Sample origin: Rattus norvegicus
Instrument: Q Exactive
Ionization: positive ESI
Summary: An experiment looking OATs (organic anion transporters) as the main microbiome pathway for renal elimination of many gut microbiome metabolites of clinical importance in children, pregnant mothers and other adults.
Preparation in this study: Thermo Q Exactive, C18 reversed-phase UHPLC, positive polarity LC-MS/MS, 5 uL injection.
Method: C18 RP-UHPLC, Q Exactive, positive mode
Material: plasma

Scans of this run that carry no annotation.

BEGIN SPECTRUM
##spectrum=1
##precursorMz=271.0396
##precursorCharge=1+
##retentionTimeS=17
m/z|интенсивность
80.9480|93
82.9450|60
90.9767|108
96.9218|43
104.9923|999
116.9922|181
135.0028|290
140.0681|63
165.0135|195
203.0150|54
203.0524|114
214.0064|32
225.0347|88
END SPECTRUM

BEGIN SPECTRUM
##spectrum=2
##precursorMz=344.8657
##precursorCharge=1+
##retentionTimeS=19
m/z|интенсивность
80.9480|62
118.0862|999
119.0893|58
164.9205|755
169.9858|221
220.0669|75
END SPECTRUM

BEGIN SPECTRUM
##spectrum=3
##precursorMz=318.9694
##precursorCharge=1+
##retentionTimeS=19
m/z|интенсивность
80.9480|607
138.9064|211
191.0392|47
198.0855|32
203.0142|38
203.0525|999
204.0565|81
END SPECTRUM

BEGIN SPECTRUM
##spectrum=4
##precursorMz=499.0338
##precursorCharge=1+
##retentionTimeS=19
m/z|интенсивность
80.9480|239
138.9062|162
164.9200|30
203.0525|999
204.0563|74
280.9612|56
END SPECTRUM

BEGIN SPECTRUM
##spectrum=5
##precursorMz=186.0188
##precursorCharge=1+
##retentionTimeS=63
m/z|интенсивность
84.9598|999
85.0761|40
88.0219|30
88.0393|49
97.0759|49
99.0550|62
102.9702|139
104.0453|282
106.0656|31
125.9863|223
140.0815|33
142.8692|35
143.9967|213
146.0603|47
END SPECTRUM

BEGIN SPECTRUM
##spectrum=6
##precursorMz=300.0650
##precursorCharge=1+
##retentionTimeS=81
m/z|интенсивность
51.0754|37
62.9821|86
91.9293|54
105.0339|88
192.0335|266
194.0188|93
210.0437|599
228.0564|57
236.0233|999
245.0281|211
254.0336|849
255.0377|86
257.9805|227
259.0372|48
272.0439|56
283.3308|53
297.7940|59
END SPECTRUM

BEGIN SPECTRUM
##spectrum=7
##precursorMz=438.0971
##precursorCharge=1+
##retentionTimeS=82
m/z|интенсивность
105.0337|46
192.0334|479
210.0438|814
211.0469|47
218.0126|44
228.0545|142
233.0594|91
236.0229|736
254.0335|999
255.0359|44
257.9807|126
277.0485|50
309.0899|31
327.1020|226
328.1042|36
345.1131|47
353.0817|45
358.0586|37
397.0708|784
398.0742|182
415.0817|231
416.0844|34
438.0971|101
END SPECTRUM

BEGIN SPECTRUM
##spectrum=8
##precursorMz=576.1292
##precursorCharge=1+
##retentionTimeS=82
m/z|интенсивность
105.0336|291
180.0650|142
192.0332|357
210.0439|604
211.0477|35
228.0550|112
233.0598|38
236.0233|606
237.0273|67
254.0334|752
255.0366|71
259.0378|67
327.1020|304
328.1053|39
353.0804|67
397.0711|999
398.0737|209
415.0818|345
416.0835|88
438.0977|122
END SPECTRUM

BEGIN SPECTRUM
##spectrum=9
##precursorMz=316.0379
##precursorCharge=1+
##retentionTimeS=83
m/z|интенсивность
51.9082|42
84.9984|52
105.0335|999
106.0369|74
118.0651|89
134.0598|114
159.0651|61
182.9726|60
188.0681|217
191.9747|59
208.0056|522
209.9849|566
221.9853|127
225.8363|51
227.9959|240
231.0219|927
232.0246|77
238.9872|78
END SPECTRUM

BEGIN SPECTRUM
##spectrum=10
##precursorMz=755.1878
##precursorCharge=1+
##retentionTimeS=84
m/z|интенсивность
192.0328|225
210.0439|498
228.0549|49
236.0231|585
254.0333|722
259.0396|86
327.1012|252
328.1051|38
345.1124|33
353.0801|75
397.0709|999
398.0742|149
415.0829|285
416.0834|34
438.0987|139
END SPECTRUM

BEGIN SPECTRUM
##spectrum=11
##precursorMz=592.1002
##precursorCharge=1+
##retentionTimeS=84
m/z|интенсивность
105.0335|181
118.0652|400
178.8584|31
180.0656|54
208.0053|147
310.0376|50
325.0635|999
326.0645|108
327.0421|53
328.0499|174
329.0533|47
340.0512|127
343.0754|123
399.4897|34
413.0424|118
END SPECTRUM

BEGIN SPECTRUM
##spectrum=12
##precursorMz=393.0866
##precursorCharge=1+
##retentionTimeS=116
m/z|интенсивность
131.0851|57
149.1673|55
228.9904|91
247.0011|269
285.0524|63
308.0680|227
311.0317|243
329.0431|451
347.0524|132
352.0585|999
353.0629|132
393.0875|71
END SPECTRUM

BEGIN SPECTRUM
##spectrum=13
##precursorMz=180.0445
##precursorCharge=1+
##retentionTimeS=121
m/z|интенсивность
56.9653|628
74.0966|72
97.9913|419
98.9843|248
105.0335|999
106.0370|73
113.9638|34
116.0019|219
128.9508|68
139.0179|91
139.9814|136
140.0682|561
END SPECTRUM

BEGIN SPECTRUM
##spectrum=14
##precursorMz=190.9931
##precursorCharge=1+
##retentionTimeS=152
m/z|интенсивность
98.9761|58
101.0068|65
107.9666|80
108.0185|44
116.9660|267
118.9846|50
122.0188|57
123.9645|75
128.0188|521
132.0040|88
134.0635|77
139.9821|739
141.0254|78
144.9822|55
146.0301|77
146.9806|78
150.0145|376
151.0367|486
167.9769|999
173.0298|221
190.9929|295
END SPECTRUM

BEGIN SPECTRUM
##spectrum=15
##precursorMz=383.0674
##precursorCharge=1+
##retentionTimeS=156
m/z|интенсивность
62.9821|51
83.0606|33
104.9922|40
116.9919|55
132.9871|38
167.0438|138
195.0321|176
213.0438|288
221.9968|103
231.0529|37
247.0002|61
258.9943|63
263.0235|49
277.0047|363
282.0112|62
295.0147|180
300.0221|235
318.0316|110
323.0361|52
342.0438|40
343.0762|999
END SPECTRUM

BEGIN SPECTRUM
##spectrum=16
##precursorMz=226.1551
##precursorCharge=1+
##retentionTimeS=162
m/z|интенсивность
84.9598|477
90.9769|61
98.9866|131
102.9700|66
113.9633|41
116.9974|35
117.9794|47
125.9861|159
132.9663|39
135.0077|40
141.9260|34
143.9970|130
144.9920|365
156.0769|999
157.0814|32
159.9697|40
161.9452|39
161.9693|54
163.0026|701
167.0122|48
182.9853|40
184.9854|69
186.0185|382
226.1548|66
END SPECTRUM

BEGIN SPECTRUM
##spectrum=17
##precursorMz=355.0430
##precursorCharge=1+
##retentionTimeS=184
m/z|интенсивность
83.0606|40
90.9766|79
108.0441|35
156.0115|230
156.0766|289
245.1028|94
311.0799|999
END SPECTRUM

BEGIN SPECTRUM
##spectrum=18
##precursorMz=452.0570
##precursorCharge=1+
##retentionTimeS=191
m/z|интенсивность
152.0190|36
234.0213|581
235.0236|49
269.9482|37
275.0467|76
297.9821|999
298.9851|147
299.2701|36
315.9950|161
334.0045|484
339.0093|148
357.0210|209
363.9814|40
386.7441|37
388.0146|603
389.0160|61
406.0249|540
407.0279|87
411.0302|863
412.0320|262
452.0559|320
END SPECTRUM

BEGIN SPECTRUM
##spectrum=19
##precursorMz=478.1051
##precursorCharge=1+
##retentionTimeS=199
m/z|интенсивность
437.0788|999
438.0811|244
478.1048|140
END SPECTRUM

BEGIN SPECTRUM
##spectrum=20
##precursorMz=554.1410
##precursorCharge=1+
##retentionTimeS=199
m/z|интенсивность
431.0633|62
449.0729|185
467.0826|999
468.0860|192
472.0895|170
485.0929|68
490.0985|475
491.1037|125
513.1155|238
514.1168|65
END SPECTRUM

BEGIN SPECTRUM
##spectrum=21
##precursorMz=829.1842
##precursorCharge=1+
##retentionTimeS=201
m/z|интенсивность
82.8794|30
287.9922|32
437.0788|999
438.0790|122
471.0687|30
478.1049|124
790.0319|35
END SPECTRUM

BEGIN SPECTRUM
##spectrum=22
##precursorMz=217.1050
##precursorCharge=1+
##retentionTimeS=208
m/z|интенсивность
56.9653|48
104.9165|43
135.0029|780
158.0029|311
170.0605|57
171.1492|82
174.9530|66
176.0134|57
176.0838|44
217.1048|999
END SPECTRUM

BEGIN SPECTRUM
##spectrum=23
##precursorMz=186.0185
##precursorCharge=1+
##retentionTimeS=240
m/z|интенсивность
51.0040|38
60.0447|41
61.0401|52
64.0162|325
85.9154|45
104.0455|999
121.9664|391
144.1384|70
144.1734|58
144.9822|803
146.0602|518
146.0800|66
END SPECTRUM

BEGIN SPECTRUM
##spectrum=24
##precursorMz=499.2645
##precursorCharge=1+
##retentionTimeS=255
m/z|интенсивность
279.8307|32
355.2620|139
420.4848|37
453.1969|55
453.2585|999
454.2612|205
END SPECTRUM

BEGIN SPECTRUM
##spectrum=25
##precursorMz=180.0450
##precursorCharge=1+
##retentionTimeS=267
m/z|интенсивность
56.9653|999
74.0967|33
97.9914|475
98.9841|667
99.0917|130
105.0334|695
116.0018|175
116.9720|185
120.0446|69
138.0636|39
139.0177|330
139.0862|31
139.9880|310
140.0682|477
169.9776|32
END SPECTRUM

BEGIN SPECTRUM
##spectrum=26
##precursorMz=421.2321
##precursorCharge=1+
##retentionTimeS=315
m/z|интенсивность
81.0355|49
86.0966|78
146.9816|308
184.0732|836
221.0538|72
256.0010|95
321.1427|129
390.7612|83
391.2601|81
391.7620|80
411.2723|269
411.7706|230
412.7716|90
413.2726|86
421.2329|999
END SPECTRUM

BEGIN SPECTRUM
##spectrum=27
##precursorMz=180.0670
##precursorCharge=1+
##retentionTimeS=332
m/z|интенсивность
98.9842|74
99.0916|464
105.0335|999
120.0146|107
139.0860|51
139.9877|235
140.0681|103
END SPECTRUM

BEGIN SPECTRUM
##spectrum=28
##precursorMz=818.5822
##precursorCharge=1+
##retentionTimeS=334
m/z|интенсивность
86.0964|196
96.9173|42
108.0378|39
146.9818|179
184.0732|999
203.7635|38
635.4992|52
END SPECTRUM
